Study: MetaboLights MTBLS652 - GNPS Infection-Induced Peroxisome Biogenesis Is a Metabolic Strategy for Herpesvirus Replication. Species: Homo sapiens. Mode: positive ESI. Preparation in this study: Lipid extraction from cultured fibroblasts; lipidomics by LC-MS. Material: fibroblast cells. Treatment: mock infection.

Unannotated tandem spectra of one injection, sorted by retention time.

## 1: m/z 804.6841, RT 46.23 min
- > 50 %: 757.9044, 758.4778, 786.4087
- 10–50 %: 355.0122, 488.8172, 548.7514, 566.1895, 619.1999, 770.6275, 785.4726, 787.2681
- ≤ 10 %: 432.3672, 434.3018, 559.8055, 562.3729, 581.9563, 672.5546, 694.8693, 696.7766, 726.1913, 741.2890, 774.8746

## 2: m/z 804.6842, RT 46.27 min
- > 50 %: 758.2031, 786.5046
- 10–50 %: 354.8313, 488.6934, 548.9705, 758.8576, 785.9877
- ≤ 10 %: 364.3725, 467.2014, 543.9589, 573.4661, 600.9538, 609.2016, 633.2957, 672.0468, 730.2891, 744.1368, 746.4539, 756.2354, 757.3081, 760.2874, 781.7570

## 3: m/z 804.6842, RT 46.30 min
- > 50 %: 758.0892, 786.2084
- 10–50 %: 432.1232, 548.7751, 581.8797, 612.1675, 619.5551, 744.1241, 750.9980, 755.0640, 769.5447, 780.5522, 786.9267
- ≤ 10 %: 401.1289, 488.9528, 566.4608, 590.8799, 663.4502, 756.7899, 757.4673, 758.7097, 770.7500

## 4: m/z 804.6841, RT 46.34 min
- > 50 %: 757.9255, 758.4958, 786.6017
- 10–50 %: 415.1297, 432.2135, 433.4660, 449.3263, 460.8774, 524.9606, 565.5364, 566.3508, 584.2932, 619.1826, 647.3911, 709.4758, 723.2775, 770.3877, 774.2857, 785.8417
- ≤ 10 %: 354.7958, 429.2800, 722.6384

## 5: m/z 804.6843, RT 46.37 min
- > 50 %: 758.2203
- 10–50 %: 354.9223, 566.2226, 786.4703
- ≤ 10 %: 344.7806, 433.4433, 472.0310, 488.8305, 510.7745, 524.2042, 548.7968, 605.6982, 620.7968, 638.1069, 705.1109, 722.5576, 723.7144, 741.7010, 756.2515, 757.1699, 767.6277, 787.1959

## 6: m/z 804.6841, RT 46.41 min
- > 50 %: 758.3297
- 10–50 %: 414.8241, 548.2808, 566.2308, 757.6039, 770.2371, 786.0031, 786.6100
- ≤ 10 %: 464.0577, 476.1136, 488.5254, 594.5839, 623.1313, 630.2175, 657.9507, 686.3599, 690.1075, 698.1986, 717.1284, 759.6384, 768.6149, 785.4492

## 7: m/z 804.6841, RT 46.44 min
- > 50 %: 758.1496, 786.2969
- 10–50 %: 415.0249, 453.1668, 488.7318, 547.0986, 566.3936, 634.2071, 758.7714, 770.6112, 787.2518
- ≤ 10 %: 266.7964, 358.1122, 434.3892, 450.5306, 478.3817, 527.2971, 595.6156, 663.3558, 687.1326, 740.0353, 787.7944

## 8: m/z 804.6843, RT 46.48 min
- > 50 %: 758.2151
- 10–50 %: 786.2908
- ≤ 10 %: 355.0540, 414.8608, 433.2607, 548.5904, 566.4296, 619.0135, 669.2441, 674.8618, 754.8774, 774.6324, 785.7770, 786.9032, 795.3661

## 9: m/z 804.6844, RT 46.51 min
- > 50 %: 758.0803, 758.5869, 770.6272, 786.4731
- 10–50 %: 266.8688, 355.1642, 414.8450, 478.9604, 488.5917, 489.0971, 548.6892, 566.2161, 621.2382, 726.1252, 741.7258, 755.0790, 757.3235, 802.6213
- ≤ 10 %: 367.1118, 634.9625, 739.8784, 785.5441

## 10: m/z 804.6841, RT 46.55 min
- > 50 %: 758.3644, 786.4575
- 10–50 %: 705.1522, 757.8516, 770.6862
- ≤ 10 %: 264.3184, 340.9610, 354.9994, 426.3645, 431.7885, 478.1200, 488.8848, 504.1138, 534.2133, 566.3220, 587.7472, 619.2780, 686.8889, 696.8622, 726.2023, 726.8023, 757.1101

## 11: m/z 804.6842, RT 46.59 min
- > 50 %: 758.3315, 786.5391
- 10–50 %: 414.9017, 488.9270, 548.2955, 548.8110, 566.2492, 686.9947, 757.2766, 770.6744, 785.9470
- ≤ 10 %: 280.8843, 432.3065, 478.2115, 524.2657, 672.3865, 680.3646, 689.1995, 703.8762, 759.6172, 771.6274, 776.6338

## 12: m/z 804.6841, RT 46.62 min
- > 50 %: 758.2134
- 10–50 %: 488.7061, 741.0490, 786.5102
- ≤ 10 %: 367.4508, 428.9628, 432.5299, 434.1634, 447.5432, 456.8690, 482.0974, 548.5018, 566.5013, 616.7836, 657.1831, 674.7991, 747.2830, 754.2822, 759.7086, 768.8152, 770.1499, 770.7755

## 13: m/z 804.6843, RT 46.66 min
- > 50 %: 758.2009, 786.3835
- 10–50 %: 414.8043, 488.6996, 566.2454, 669.0020, 770.5945
- ≤ 10 %: 355.0392, 419.4443, 433.2796, 469.0319, 544.2836, 548.7409, 561.9572, 670.5834, 671.2078, 675.9553, 687.0424, 689.8735, 743.9543, 774.7048, 787.0766

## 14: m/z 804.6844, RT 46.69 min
- > 50 %: 758.2231
- 10–50 %: 280.8769, 405.3266, 465.2418, 549.0869, 566.2479, 683.0317, 748.2877, 758.8936, 770.5025, 786.2338, 786.8809
- ≤ 10 %: 251.1216, 400.9587, 414.7310, 609.2922, 663.4685, 690.1328, 713.1239, 742.8629, 757.6181, 774.2103

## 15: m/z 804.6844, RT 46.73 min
- > 50 %: 758.2969, 786.5105
- 10–50 %: 355.0862, 415.0179, 466.2010, 488.7701, 532.5355, 548.8544, 566.2018, 678.3740, 757.7114, 769.1178, 785.6115, 787.1716
- ≤ 10 %: 523.0468, 523.9756, 602.1312, 621.3668, 682.9613, 715.0299, 744.5311, 770.7993

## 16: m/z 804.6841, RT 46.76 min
- > 50 %: 757.9076, 758.4905, 786.3499
- 10–50 %: 237.0997, 426.1161, 443.8542, 488.3227, 548.6729, 566.2231, 620.9847, 698.8618, 703.9266, 707.2517, 759.2109, 770.7235, 786.9594
- ≤ 10 %: 392.1310, 400.9513, 563.1169, 705.1234, 756.2029, 769.1102

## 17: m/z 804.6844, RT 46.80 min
- > 50 %: 786.4022
- 10–50 %: 354.9056, 427.9551, 488.9292, 524.2333, 548.7754, 566.1976, 662.9497, 687.2026, 688.4023, 746.2504, 757.8579, 758.4282, 770.2304, 794.8646
- ≤ 10 %: 293.2147, 414.8811, 545.8764, 669.2018, 737.9095, 744.3834, 771.0405

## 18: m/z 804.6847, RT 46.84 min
- > 50 %: 758.2429, 785.9177, 786.5166
- 10–50 %: 489.0000, 524.3854, 548.2892, 548.7931, 757.2676, 761.6279, 770.7776, 787.1806
- ≤ 10 %: 425.1295, 566.3014, 595.1980, 635.7213, 649.2090, 715.5952, 716.3443, 754.5900, 756.0107, 777.0515, 794.8705

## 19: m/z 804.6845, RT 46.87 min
- > 50 %: 758.2262, 786.1577, 786.6998
- 10–50 %: 400.8716, 414.9376, 548.4915, 594.7779, 609.1210, 683.3821, 718.0381, 756.1147, 757.6208, 759.4496, 769.4595, 770.4847, 781.0374
- ≤ 10 %: 354.8768, 478.2916, 524.0436, 566.2881, 668.9565, 743.8788

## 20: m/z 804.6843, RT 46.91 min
- > 50 %: 758.0344, 786.0376, 786.5909
- 10–50 %: 355.0256, 516.2896, 520.0320, 524.1372, 548.7947, 605.4659, 621.3895, 682.6376, 685.3632, 691.3784, 722.7275, 758.5556, 769.4547, 770.5298
- ≤ 10 %: 478.4489, 491.4627, 562.1401, 566.4486, 747.4557

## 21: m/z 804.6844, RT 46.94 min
- > 50 %: 488.8086, 548.6476, 757.9491, 786.0765, 786.6967
- 10–50 %: 355.0290, 415.0204, 561.9893, 619.0460, 683.5396, 705.3719, 729.5287, 736.5361, 756.2654, 758.5986, 759.2603, 760.6943, 763.9197, 767.6821, 768.5244, 770.5407, 787.3759

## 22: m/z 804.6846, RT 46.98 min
- > 50 %: 489.0165, 786.1036
- 10–50 %: 492.1238, 505.9506, 533.4663, 548.8397, 580.8716, 590.2895, 663.4898, 713.7037, 735.9172, 744.5242, 758.3424, 768.4515, 770.0720, 770.7730, 784.0017, 786.6945
- ≤ 10 %: 414.7808, 559.3729, 716.6939, 760.4709

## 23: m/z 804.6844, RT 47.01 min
- > 50 %: 757.9018, 770.5388, 786.2872, 787.0392
- 10–50 %: 354.8683, 453.1300, 488.8194, 507.1346, 532.9448, 534.6581, 548.9506, 568.3643, 661.4485, 663.6299, 670.2797, 671.9586, 684.3781, 705.5117, 718.7014, 754.7853, 772.1998, 794.0920

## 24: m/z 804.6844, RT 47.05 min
- > 50 %: 488.5635, 758.1472, 785.9296, 786.6058
- 10–50 %: 354.8464, 414.2957, 448.2027, 509.2083, 561.7999, 565.9244, 568.2546, 642.2939, 682.3010, 698.4597, 708.8778, 722.7927, 736.0433, 751.6617, 757.4511, 767.8073, 769.5267, 770.8395

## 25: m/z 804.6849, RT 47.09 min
- > 50 %: 758.0364, 786.1491
- 10–50 %: 354.7898, 488.9111, 544.7121, 548.7271, 619.2622, 663.2202, 685.1922, 768.2615, 770.8297, 772.0392, 786.7462, 787.4492
- ≤ 10 %: 522.3832, 620.2123, 636.1238, 649.7191, 654.5536, 661.8664, 753.4446, 754.3910

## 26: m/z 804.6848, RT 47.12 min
- > 50 %: 488.8858, 785.8487, 786.6037
- 10–50 %: 251.0480, 400.9587, 415.0557, 475.1090, 630.6219, 682.9214, 687.1926, 707.9498, 742.2806, 755.0327, 757.9291, 762.1761, 768.0505, 770.4874
- ≤ 10 %: 413.1957, 482.2208, 579.3815, 663.3775, 769.4698

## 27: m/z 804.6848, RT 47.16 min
- > 50 %: 489.0114, 786.3583
- 10–50 %: 414.8231, 435.1572, 524.2044, 548.2617, 663.3009, 683.0578, 770.6226, 774.2077, 786.9238
- ≤ 10 %: 427.3735, 556.4459, 561.9261, 694.4550, 698.0538, 712.0535, 757.7792, 758.4169, 759.7233, 778.7169, 784.0546

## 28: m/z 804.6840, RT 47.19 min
- > 50 %: 354.9713, 548.8886, 770.5784, 786.2741
- 10–50 %: 325.7010, 518.2780, 532.6177, 537.7966, 576.4447, 580.2114, 623.9545, 641.4551, 682.1908, 684.0425, 705.7982, 719.2026, 757.4551, 757.9793, 762.9257, 785.3687, 787.2030, 794.2878

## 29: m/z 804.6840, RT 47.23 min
- > 50 %: 488.8044, 786.3380
- 10–50 %: 298.2745, 548.9125, 560.1235, 567.9742, 644.2854, 682.7792, 704.0883, 719.4665, 745.1714, 757.6775, 768.2529, 770.2413, 785.4675, 787.0644
- ≤ 10 %: 449.4522, 546.0423, 548.3710, 686.6165, 755.7881, 768.9498

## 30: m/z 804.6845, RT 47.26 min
- > 50 %: 488.9215, 786.1192
- 10–50 %: 264.7797, 354.9671, 400.8675, 414.6990, 447.1312, 524.0216, 532.1493, 651.1249, 682.9650, 697.8442, 718.7172, 732.5303, 754.5016, 757.4989, 758.1689, 767.6240, 768.9657, 770.6404, 786.8828, 787.6583

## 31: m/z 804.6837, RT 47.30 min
- > 50 %: 786.2848
- 10–50 %: 354.9852, 488.9547, 548.6959, 759.4135
- ≤ 10 %: 415.0479, 506.2838, 578.0416, 583.5283, 589.1314, 663.1094, 668.3754, 669.4546, 679.2067, 698.0392, 705.2827, 725.6198, 733.2999, 740.9122, 754.5368, 762.7078, 770.7114

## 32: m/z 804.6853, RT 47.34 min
- > 50 %: 488.7956, 786.8161
- 10–50 %: 412.8790, 414.9509, 503.0893, 549.0018, 588.7020, 593.9332, 601.8743, 619.4970, 621.3051, 629.2058, 658.5458, 668.8314, 682.8622, 757.7527, 769.1619, 770.4159, 771.1423, 784.3298, 786.1031, 787.4066

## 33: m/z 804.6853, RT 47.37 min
- > 50 %: 786.7321
- 10–50 %: 400.9898, 548.8707, 568.1485, 617.2043, 619.3732, 663.5800, 680.8726, 735.7955, 758.1158, 786.0508
- ≤ 10 %: 280.7951, 344.2500, 488.9553, 532.7065, 562.8334, 566.5389, 677.4645, 713.3816, 760.2840, 770.5386, 773.0258

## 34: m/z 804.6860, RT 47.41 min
- > 50 %: 770.7068, 786.1754
- 10–50 %: 286.8929, 368.7994, 416.0786, 488.6758, 489.2030, 520.0482, 530.4701, 548.8003, 562.0988, 607.5311, 657.3581, 691.0241, 729.7940, 742.7834, 754.5123, 757.4609, 758.3047, 769.5502, 786.8926
- ≤ 10 %: 533.0501

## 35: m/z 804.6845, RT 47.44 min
- > 50 %: 786.4503
- 10–50 %: 414.7950, 428.6925, 498.7759, 524.1481, 548.3960, 580.9580, 663.3297, 683.3336, 689.8799, 743.1940, 758.4859, 770.7930
- ≤ 10 %: 515.3333, 562.3370, 605.0000, 735.9463, 745.1154, 762.6918, 769.2097, 785.6320, 787.3807

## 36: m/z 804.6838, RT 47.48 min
- > 50 %: 488.8124, 786.5242
- 10–50 %: 400.8682, 414.7930, 632.8985, 658.0316, 687.8790, 698.5356, 744.4028, 754.4574, 757.9488, 762.9474, 768.2814, 770.6376, 772.5390, 784.4810, 787.2703
- ≤ 10 %: 549.0377, 562.2869, 621.5458, 723.4517, 759.5344

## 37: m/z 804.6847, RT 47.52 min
- > 50 %: 786.6630
- 10–50 %: 488.7950, 548.9483, 661.0583, 663.1019, 736.2180, 745.9559, 767.6436, 773.5001
- ≤ 10 %: 400.7875, 414.9488, 428.5000, 548.3879, 599.6213, 674.5492, 706.3643, 708.2046, 718.4525, 744.5000, 757.6346, 762.0405, 770.7040

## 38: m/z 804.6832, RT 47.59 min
- > 50 %: 786.3619
- 10–50 %: 314.8123, 488.8320, 548.7009, 577.3666, 682.9564, 690.3721, 705.1448, 757.7601, 758.2944, 770.7056
- ≤ 10 %: 414.7914, 437.0545, 538.3634, 549.8861, 567.9542, 579.2000, 599.2767, 619.2998, 701.0466, 735.6162, 744.9548

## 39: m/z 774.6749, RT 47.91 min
- > 50 %: 756.0760, 757.5098
- 10–50 %: 340.8658, 378.2669, 390.1313, 412.2589, 425.3281, 427.8639, 441.1675, 444.7618, 448.3087, 501.2072, 518.2454, 547.1979, 584.2583, 607.1254, 656.1994, 681.8386, 688.6347, 710.6425, 746.3307, 756.7209

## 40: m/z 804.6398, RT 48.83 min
- > 50 %: 663.3674, 758.2198
- 10–50 %: 786.4189
- ≤ 10 %: 354.8670, 400.9079, 415.1547, 432.2824, 488.8326, 514.2186, 523.9158, 548.9670, 687.2372, 716.6644, 738.3379, 754.5331, 770.4375, 784.5504, 787.2863

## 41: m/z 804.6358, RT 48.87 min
- > 50 %: 663.3118, 758.2700
- 10–50 %: 786.2974
- ≤ 10 %: 386.4623, 448.9188, 548.6422, 643.3574, 712.0464, 770.5839, 772.4019, 787.0322

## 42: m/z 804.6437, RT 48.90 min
- > 50 %: 663.4410, 758.3390
- 10–50 %: 786.4372
- ≤ 10 %: 281.2384, 488.9183, 689.8660, 751.2794, 784.8422, 787.6282

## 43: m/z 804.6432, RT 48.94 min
- > 50 %: 663.2292, 758.2815
- 10–50 %: 786.2560
- ≤ 10 %: 414.9348, 488.7827, 548.8514, 663.7761, 690.2349, 787.0005

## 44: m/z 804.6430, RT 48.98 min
- > 50 %: 663.3407, 758.0719
- 10–50 %: 758.7491, 786.6221
- ≤ 10 %: 354.9060, 414.8315, 432.2346, 488.8119, 548.8217, 657.1620, 689.8523, 725.3203, 753.9928, 754.7034, 770.5721, 785.8493, 787.2571

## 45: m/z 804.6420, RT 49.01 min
- > 50 %: 663.3110, 758.3137
- 10–50 %: 786.4144
- ≤ 10 %: 414.7180, 432.4408, 448.1547, 524.2409, 548.6352, 663.8625, 763.1581, 770.5922

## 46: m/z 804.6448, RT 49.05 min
- > 50 %: 663.3401, 758.2281
- 10–50 %: 786.1040, 786.8287
- ≤ 10 %: 432.1570, 488.6674, 522.5712, 770.8710

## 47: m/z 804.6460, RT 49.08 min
- > 50 %: 663.2887, 758.2383
- 10–50 %: 786.2236
- ≤ 10 %: 414.8855, 448.2842, 488.9052, 548.5433, 689.3688, 767.9800, 776.6212, 784.2513

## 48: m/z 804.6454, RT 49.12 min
- > 50 %: 663.3727
- 10–50 %: 758.3477, 770.3701, 786.4374
- ≤ 10 %: 401.1615, 414.9965, 432.2816, 489.0298, 682.8981, 700.0792, 773.1303

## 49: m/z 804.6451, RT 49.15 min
- > 50 %: 663.3799, 758.2713
- 10–50 %: 786.3326
- ≤ 10 %: 449.6701, 524.1370, 689.0833, 777.2881

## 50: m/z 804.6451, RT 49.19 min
- > 50 %: 663.3782, 758.2756
- 10–50 %: 786.8941
- ≤ 10 %: 414.9173, 432.4139, 488.7723, 548.9114, 562.2103, 658.1631, 662.7593, 667.8909, 758.9961, 770.5086, 786.1552

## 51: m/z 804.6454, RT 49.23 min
- > 50 %: 663.3574
- 10–50 %: 488.8563, 758.4276, 785.5931, 786.3835
- ≤ 10 %: 355.0051, 432.2745, 479.4147, 548.8970, 590.7330, 600.2223, 679.0258, 718.3175, 736.2573, 754.7258, 770.5954

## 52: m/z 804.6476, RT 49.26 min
- > 50 %: 663.3656
- 10–50 %: 489.1076, 662.7565, 758.3362, 786.3060
- ≤ 10 %: 267.1656, 414.0993, 505.7973, 524.1929, 619.2340, 699.2051, 710.6229, 723.2893, 733.7889, 740.9459, 754.2639, 754.9301, 759.4352, 770.8270, 773.1340, 786.9829, 787.8295

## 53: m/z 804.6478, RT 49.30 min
- > 50 %: 663.3787
- 10–50 %: 488.8691, 758.1898, 786.4521
- ≤ 10 %: 355.1767, 421.0320, 428.8810, 531.2170, 661.3111, 703.8779, 705.2018, 724.7026, 758.8972, 771.8160, 785.5186, 787.0470, 794.9464

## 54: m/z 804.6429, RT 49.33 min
- > 50 %: 663.4901
- 10–50 %: 548.7438, 758.4359, 786.0229, 786.6490
- ≤ 10 %: 400.9943, 414.8757, 488.5358, 591.0748, 662.7518, 665.2026, 667.9684, 687.0473, 703.3699, 711.6194, 736.4443

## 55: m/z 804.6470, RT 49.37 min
- > 50 %: 663.4022
- 10–50 %: 488.5764, 758.2413, 786.2584
- ≤ 10 %: 368.1128, 414.9615, 510.3256, 523.9763, 548.8694, 562.3622, 579.5322, 590.9564, 599.1254, 619.3984, 683.2173, 689.5523, 706.1927, 744.4673, 760.0358, 762.3784, 786.8764

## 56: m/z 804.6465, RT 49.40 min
- > 50 %: 663.2078, 786.6166
- 10–50 %: 354.9932, 663.7336, 758.4739, 770.5040, 785.9961
- ≤ 10 %: 266.9444, 315.7131, 395.8796, 400.8688, 488.7343, 548.9529, 618.9676, 619.5320, 667.9727, 719.9865, 759.5289, 767.4674, 768.1719, 780.8744, 787.2743

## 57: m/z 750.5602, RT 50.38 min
- > 50 %: 584.0645, 703.9895
- 10–50 %: 303.1269, 390.1480, 451.4478, 463.3034, 509.2842, 569.1160, 600.2831, 607.1935, 633.1210, 650.9733, 673.0509, 687.1810, 692.0452, 704.9067, 706.9178, 708.8634, 721.9519, 732.9409
- ≤ 10 %: 359.0539, 562.2874

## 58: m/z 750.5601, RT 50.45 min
- > 50 %: 584.0358, 703.9142
- 10–50 %: 224.2098, 358.0735, 387.0905, 389.9636, 417.1308, 494.7120, 507.1580, 569.2095, 587.8275, 638.4620, 647.3811, 652.1400, 652.7034, 663.5307, 669.0947, 676.4570, 705.1071, 731.4142, 732.3625, 741.0408

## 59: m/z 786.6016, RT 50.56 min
- > 50 %: 768.7314
- 10–50 %: 437.4509, 498.2846, 505.4639, 570.1129, 626.3170, 650.9841, 653.1746, 687.8927, 729.2197, 742.1110, 754.2158, 758.6286, 765.6343
- ≤ 10 %: 311.3333, 518.1667, 572.2108, 631.2122, 650.0834, 662.1667, 739.1667, 769.2500

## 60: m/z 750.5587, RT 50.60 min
- > 50 %: 390.2643, 704.5171, 732.4238
- 10–50 %: 446.5378, 467.1783, 529.1371, 562.1122, 581.2911, 583.6733, 614.5525, 617.0270, 619.1107, 620.6304, 621.1920, 644.7838, 650.6587, 651.2942, 687.3716, 703.9849, 705.1996, 733.1266, 733.6297
